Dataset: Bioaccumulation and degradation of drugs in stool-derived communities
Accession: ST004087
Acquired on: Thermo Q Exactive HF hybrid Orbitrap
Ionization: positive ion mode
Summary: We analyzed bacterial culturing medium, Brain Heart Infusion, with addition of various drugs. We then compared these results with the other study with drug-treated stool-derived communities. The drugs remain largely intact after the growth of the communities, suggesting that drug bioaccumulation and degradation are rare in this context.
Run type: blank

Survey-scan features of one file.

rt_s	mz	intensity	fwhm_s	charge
42	197.168	7.8e4	3	-
42	130.098	7.7e4	4	-
42	385.246	7.5e4	3	-
42	109.065	7.5e4	3	-
42	132.129	6.6e4	4	-
43	182.978	4.8e5	11	-
43	241.002	1.6e5	6	-
43	99.092	9.6e4	8	-
43	208.155	9.3e4	8	-
43	336.311	9.1e4	9	-
43	178.123	8.4e4	5	-
43	87.056	8.0e4	2	-
43	183.030	2.6e5	12	-
43	708.512	2.2e5	6	-
43	194.118	2.1e5	4	-
43	331.078	1.8e5	8	-
43	582.593	1.8e5	5	-
43	115.980	1.1e5	8	-
43	203.126	1.1e5	6	-
43	273.054	1.0e5	3	-
43	191.963	9.7e4	6	-
43	331.915	2.5e5	3	-
43	115.095	1.4e5	25	-
43	96.972	1.3e5	13	-
43	131.930	1.0e5	10	-
44	110.522	6.0e5	8	-
44	234.097	1.8e5	6	-
44	98.014	1.7e5	21	-
44	183.000	1.5e5	8	-
44	201.999	1.3e5	10	-
44	358.202	1.3e5	8	-
44	158.972	1.2e5	24	-
44	153.011	7.8e4	8	-
44	246.243	6.7e4	4	-
44	99.014	2.8e5	5	-
44	163.965	1.0e5	4	-
44	142.956	8.6e4	5	-
45	452.934	1.6e5	8	-
45	172.153	1.1e5	10	-
45	131.082	1.0e5	4	-
45	89.071	8.3e4	5	-
45	200.165	2.6e5	88	-
45	99.056	1.7e5	8	-
45	504.881	1.3e5	6	-
45	415.212	1.0e5	5	-
45	127.968	9.3e4	4	-
45	237.170	7.9e4	3	-
46	269.022	3.1e5	2	-
46	227.996	3.0e5	3	-
46	340.075	2.5e5	6	-
46	183.032	2.2e5	3	-
46	103.051	1.6e5	3	-
46	373.926	1.4e5	2	-
46	429.969	1.3e5	7	-
46	214.149	1.1e5	14	-
46	352.233	1.1e5	8	-
46	154.123	1.0e5	40	-
46	87.092	7.9e4	3	-
46	402.957	1.8e5	6	-
46	182.998	1.3e5	13	-
46	95.050	8.8e4	9	-
46	235.119	8.7e4	27	-
46	332.207	8.7e4	2	-
46	227.128	8.6e4	9	-
46	246.170	7.9e4	4	-
46	141.139	7.4e4	7	-
47	326.049	4.1e5	5	-
47	182.969	1.2e5	10	-
47	593.598	1.1e5	3	-
47	321.047	1.0e5	4	-
47	139.076	9.3e4	8	-
47	113.060	9.0e4	8	-
47	211.133	8.9e4	3	-
47	197.168	8.5e4	4	-
47	197.117	8.0e4	7	-
47	591.018	7.8e4	4	-
47	320.063	7.8e4	2	-
47	298.053	7.5e5	6	-
47	260.126	1.9e5	5	-
47	195.027	1.2e5	3	-
47	282.043	1.2e5	4	-
47	206.190	1.0e5	5	-
47	244.191	9.1e4	5	-
47	222.016	8.3e4	13	-
47	184.133	6.9e4	5	-
48	285.022	6.6e5	6	-
48	339.080	3.0e5	5	-
48	299.049	1.9e5	8	-
48	125.082	1.9e5	10	-
48	541.042	1.8e5	4	-
48	154.086	1.0e5	8	-
48	279.037	7.1e4	5	-
48	450.066	7.1e5	2	2
48	661.115	6.5e5	2	1
48	123.097	4.1e5	3	-
48	523.031	3.8e5	4	1
48	307.004	3.1e5	7	-
48	250.129	1.9e5	5	-
48	325.065	1.7e5	6	-
48	238.053	1.4e5	6	-
